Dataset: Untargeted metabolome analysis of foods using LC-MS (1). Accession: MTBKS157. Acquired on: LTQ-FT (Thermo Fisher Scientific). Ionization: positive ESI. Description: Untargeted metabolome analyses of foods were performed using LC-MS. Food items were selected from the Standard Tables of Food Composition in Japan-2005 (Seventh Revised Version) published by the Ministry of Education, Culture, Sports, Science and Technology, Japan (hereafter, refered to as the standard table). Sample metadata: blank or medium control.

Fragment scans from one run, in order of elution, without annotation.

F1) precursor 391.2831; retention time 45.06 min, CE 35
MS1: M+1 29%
big peaks (33-100%):
148.8805	149.9414	167.2175	278.8361	279.9705	374.2741
mid-size peaks (8-33%):
130.9981	195.1108	260.0012	261.1708	261.9009	307.1358	318.9448	325.2961	326.1275	329.2879	343.2318	346.0598	350.9174	361.4031	364.1003	375.3965
small peaks (0-8%):
170.0060	311.1764	334.1262	336.9508	356.8355	368.9419

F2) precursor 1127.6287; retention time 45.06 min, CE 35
big peaks (33-100%):
1052.9321	1056.3401	1062.5332	1075.5784
mid-size peaks (8-33%):
1085.6541

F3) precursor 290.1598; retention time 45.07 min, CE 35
big peaks (33-100%):
272.9438
mid-size peaks (8-33%):
184.8282	202.1192	226.8259	254.7831	272.2579
small peaks (0-8%):
147.9538	171.9461	219.0988	247.1935	260.0028	266.9774	270.1578

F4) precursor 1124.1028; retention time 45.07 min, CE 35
big peaks (33-100%):
535.1807	1015.1260	1085.1451	1115.6335
mid-size peaks (8-33%):
431.1822	647.8099	757.1609	758.0818	893.0052	944.0128	990.1123

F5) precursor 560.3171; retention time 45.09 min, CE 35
big peaks (33-100%):
424.3311	472.9279	475.8770	498.8195	517.1057
mid-size peaks (8-33%):
227.0440	504.0020	527.9329	536.8111	542.8123
small peaks (0-8%):
342.3751

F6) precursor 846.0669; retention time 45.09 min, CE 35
big peaks (33-100%):
335.0892	610.9322	808.9573	827.7554
mid-size peaks (8-33%):
261.8660	781.8875

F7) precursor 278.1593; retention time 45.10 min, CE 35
big peaks (33-100%):
242.9276	259.9836
mid-size peaks (8-33%):
169.0210	178.9445	204.0773	214.8240	242.2304	260.9044	263.0858
small peaks (0-8%):
114.9412	128.8798	182.9351	186.9030	198.9521	229.1902

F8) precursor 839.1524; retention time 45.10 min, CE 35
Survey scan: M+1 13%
big peaks (33-100%):
524.6122	769.3217
mid-size peaks (8-33%):
802.8209
small peaks (0-8%):
458.8760

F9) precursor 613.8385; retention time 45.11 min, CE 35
big peaks (33-100%):
517.2453	595.1667	596.2925	600.5004	605.6047
mid-size peaks (8-33%):
412.2010	421.9803	560.2917	567.1479	570.4533	591.8700
small peaks (0-8%):
256.0653	287.0562	481.4420	513.1499	532.1271	577.1562

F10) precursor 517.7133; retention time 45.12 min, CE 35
big peaks (33-100%):
499.4895
mid-size peaks (8-33%):
175.0374	286.9346	405.2335	472.2210	481.5283	483.6759	507.8290
small peaks (0-8%):
226.1670	319.1612	332.1149	476.0332	488.9512

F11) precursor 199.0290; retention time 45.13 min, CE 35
big peaks (33-100%):
158.0195	181.0705
mid-size peaks (8-33%):
68.9757	80.9999	93.0138	97.0103	98.0568	107.0291	114.1047	121.1318	135.1493	163.0721	179.9485
small peaks (0-8%):
64.9962	72.0507	78.9717	84.0062	85.9876	91.0557	99.9733	107.9037	110.1371	124.9634	131.1754	153.0701	155.0584	164.1600	182.1019

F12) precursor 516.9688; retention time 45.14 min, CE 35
big peaks (33-100%):
281.7239	457.0565	471.1736	475.4406	479.3026	499.0701
mid-size peaks (8-33%):
480.2764	500.0599
small peaks (0-8%):
414.7863

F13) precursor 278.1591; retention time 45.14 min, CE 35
big peaks (33-100%):
203.9293	214.8035	236.1990	259.9008
mid-size peaks (8-33%):
125.0466	168.9763	186.9414	229.0520	232.1809	234.9428	236.9669	246.8078	260.8381
small peaks (0-8%):
173.1358	183.0204	193.1793	200.8543	205.7989	207.1171	224.1414	225.0708	233.1266	241.2720

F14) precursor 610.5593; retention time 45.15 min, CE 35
big peaks (33-100%):
436.2763	452.6934	483.0355	484.2072	565.0059	574.2591	589.9843	591.4953	593.0549	601.9797
mid-size peaks (8-33%):
370.1052	397.0527	480.3474

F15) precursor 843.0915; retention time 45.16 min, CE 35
big peaks (33-100%):
753.2917	803.8353	825.2105	834.3163
mid-size peaks (8-33%):
550.2252	697.1718	704.1548	767.4904

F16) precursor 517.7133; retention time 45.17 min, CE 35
big peaks (33-100%):
327.2106	353.3238	495.0207	498.8475	499.7263	500.9874
mid-size peaks (8-33%):
239.2651	397.1090	473.8884

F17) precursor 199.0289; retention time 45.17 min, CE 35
big peaks (33-100%):
96.9464	110.8944	157.8170	163.0297	181.0648
mid-size peaks (8-33%):
72.0680	82.9650	83.9863	85.9381	93.0563	120.9692	125.0550	128.0399	139.0289	156.1816
small peaks (0-8%):
66.9708	70.9904	78.8935	94.9762	97.9577	106.9848	112.0968	113.0116	114.9772	135.1118	154.0818	164.0457	179.9357

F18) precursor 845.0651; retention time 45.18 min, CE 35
big peaks (33-100%):
806.7083	815.8227	826.7204	835.8495
mid-size peaks (8-33%):
391.9331	588.3002	677.3788	748.6653	749.4877	801.3331	805.7467
small peaks (0-8%):
795.0352

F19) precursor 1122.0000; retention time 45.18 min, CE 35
big peaks (33-100%):
878.2026	990.1832	991.2224	1121.9993
mid-size peaks (8-33%):
323.0628	754.7313	778.1088	779.1632	790.2623	857.9812	879.0834	969.8831	1105.2706

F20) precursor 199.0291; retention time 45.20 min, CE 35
big peaks (33-100%):
158.0068	181.0036
mid-size peaks (8-33%):
80.9224	82.9596	95.0178	96.9130	99.8828	107.0327	110.9352	163.1247
small peaks (0-8%):
70.8905	72.0871	83.9654	93.0542	100.9372	114.9355	120.9967	128.1237	135.0799	138.9589	155.0956	156.1814

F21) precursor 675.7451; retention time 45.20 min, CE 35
big peaks (33-100%):
653.2551	657.1692	657.8870	667.5276
mid-size peaks (8-33%):
514.1316	575.9587	605.2278	629.2993	651.2220	660.3344	673.6645
small peaks (0-8%):
644.7823

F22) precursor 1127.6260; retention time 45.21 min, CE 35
big peaks (33-100%):
1044.8906	1109.8108

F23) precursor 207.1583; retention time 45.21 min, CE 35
big peaks (33-100%):
133.0000	145.0369	151.0239
mid-size peaks (8-33%):
88.9080	189.0984
small peaks (0-8%):
119.1087	148.8133	163.0986	166.0501	179.0013

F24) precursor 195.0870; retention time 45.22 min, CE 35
big peaks (33-100%):
137.9714
mid-size peaks (8-33%):
153.9201	176.9463
small peaks (0-8%):
178.0507

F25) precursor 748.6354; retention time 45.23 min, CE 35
big peaks (33-100%):
573.5970	694.8614
mid-size peaks (8-33%):
541.2283	711.8270

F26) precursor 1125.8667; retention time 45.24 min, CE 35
big peaks (33-100%):
1032.0156	1095.6228	1107.4365
mid-size peaks (8-33%):
559.8175

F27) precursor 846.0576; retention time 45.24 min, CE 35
big peaks (33-100%):
700.6230	817.6619	827.7653
mid-size peaks (8-33%):
664.9525	667.5034	673.7730	757.7960	768.0084	781.9194	828.7271	831.0895

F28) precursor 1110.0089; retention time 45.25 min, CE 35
big peaks (33-100%):
891.2454
mid-size peaks (8-33%):
873.6946	1058.9897	1066.1384

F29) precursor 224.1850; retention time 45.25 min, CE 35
big peaks (33-100%):
182.8254	207.1333
small peaks (0-8%):
165.9166	200.7914	206.0810

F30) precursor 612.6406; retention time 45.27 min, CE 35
big peaks (33-100%):
593.8326
mid-size peaks (8-33%):
539.9742
small peaks (0-8%):
545.8018

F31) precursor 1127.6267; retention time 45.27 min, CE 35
big peaks (33-100%):
868.8008	934.6746	1039.4329	1105.7339
mid-size peaks (8-33%):
595.0239	908.1310	1019.1274

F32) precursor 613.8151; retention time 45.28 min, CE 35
big peaks (33-100%):
276.2545	369.2454	371.7974	395.0109	413.3652	439.3245	533.3736	558.8226	567.3276	574.6741	595.0715	609.2846
mid-size peaks (8-33%):
356.3035	359.1168	571.7202	596.8819	599.8525

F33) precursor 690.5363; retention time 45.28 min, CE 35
big peaks (33-100%):
631.3889	632.7591	636.2477	665.5547	672.2877
mid-size peaks (8-33%):
295.8102	409.9960

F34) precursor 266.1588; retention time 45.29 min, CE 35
big peaks (33-100%):
225.0848	249.1745
mid-size peaks (8-33%):
98.9713	221.2252	231.2254	247.9902

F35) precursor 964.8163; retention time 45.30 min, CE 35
big peaks (33-100%):
868.6080	946.7049
mid-size peaks (8-33%):
256.0007	831.9761	904.0671

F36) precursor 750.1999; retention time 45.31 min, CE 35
big peaks (33-100%):
544.7060	712.3123	714.9614	719.6087	731.3307	732.9923
mid-size peaks (8-33%):
431.6702	611.3273

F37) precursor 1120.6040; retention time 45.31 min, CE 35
big peaks (33-100%):
525.1263	890.1353	905.7993	990.4939	1086.2260
mid-size peaks (8-33%):
926.6014

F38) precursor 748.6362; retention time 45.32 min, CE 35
big peaks (33-100%):
658.4279	730.1531	738.7414
mid-size peaks (8-33%):
571.9531	667.5948	707.5328	712.0864	713.3557

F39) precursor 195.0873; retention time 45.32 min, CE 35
big peaks (33-100%):
138.0490
mid-size peaks (8-33%):
133.0009	150.9661	153.8432	176.9805
small peaks (0-8%):
88.9398	108.8729	111.1472	124.0757	173.9137

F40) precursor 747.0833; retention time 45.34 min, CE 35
big peaks (33-100%):
497.2245	685.0827	728.9966	729.9725
mid-size peaks (8-33%):
427.3125	528.6115	728.3491

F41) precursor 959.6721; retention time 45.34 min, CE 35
big peaks (33-100%):
584.3165	695.7580	701.7610	951.8542
mid-size peaks (8-33%):
799.0728	813.9613	823.1802	861.2363	879.6218	904.6949	922.0989	926.5246
small peaks (0-8%):
844.8610

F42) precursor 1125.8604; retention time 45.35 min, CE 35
big peaks (33-100%):
571.5332	632.9467
mid-size peaks (8-33%):
932.3097

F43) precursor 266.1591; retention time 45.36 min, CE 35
big peaks (33-100%):
225.2218	248.2087	249.1017
mid-size peaks (8-33%):
97.8798	126.9987	156.0421	170.0585	229.9265	230.7801
small peaks (0-8%):
96.9018	167.9883	168.9177	226.2769

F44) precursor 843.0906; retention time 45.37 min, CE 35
big peaks (33-100%):
797.1052	797.8868
mid-size peaks (8-33%):
805.6130	814.8775	815.8000

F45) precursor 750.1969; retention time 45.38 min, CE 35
big peaks (33-100%):
465.0833	703.7670	704.7068	721.8558	723.3026	732.6954
mid-size peaks (8-33%):
573.2336	655.2267	687.1448	692.9901	714.0097

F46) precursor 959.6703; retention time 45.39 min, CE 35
big peaks (33-100%):
922.7526	941.6409
mid-size peaks (8-33%):
359.7072
small peaks (0-8%):
757.0772

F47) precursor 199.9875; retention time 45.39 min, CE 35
big peaks (33-100%):
158.8910
small peaks (0-8%):
115.0136	183.0912

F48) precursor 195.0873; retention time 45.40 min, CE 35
big peaks (33-100%):
138.0484
mid-size peaks (8-33%):
88.8607	153.9229	177.0478
small peaks (0-8%):
133.0347	149.1147	150.8527	167.0381	183.0733

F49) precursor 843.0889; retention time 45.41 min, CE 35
big peaks (33-100%):
712.0784	727.1451	806.7322	807.5076	824.5977	825.3869
mid-size peaks (8-33%):
317.2875	397.8564

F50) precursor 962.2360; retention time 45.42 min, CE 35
big peaks (33-100%):
924.8387	953.5594
mid-size peaks (8-33%):
316.2576	401.6590	798.2280	948.0552

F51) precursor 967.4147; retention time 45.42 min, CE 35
big peaks (33-100%):
855.0245	905.1040
mid-size peaks (8-33%):
316.1508	521.9843	663.6750	890.1453	946.8137
small peaks (0-8%):
731.4601
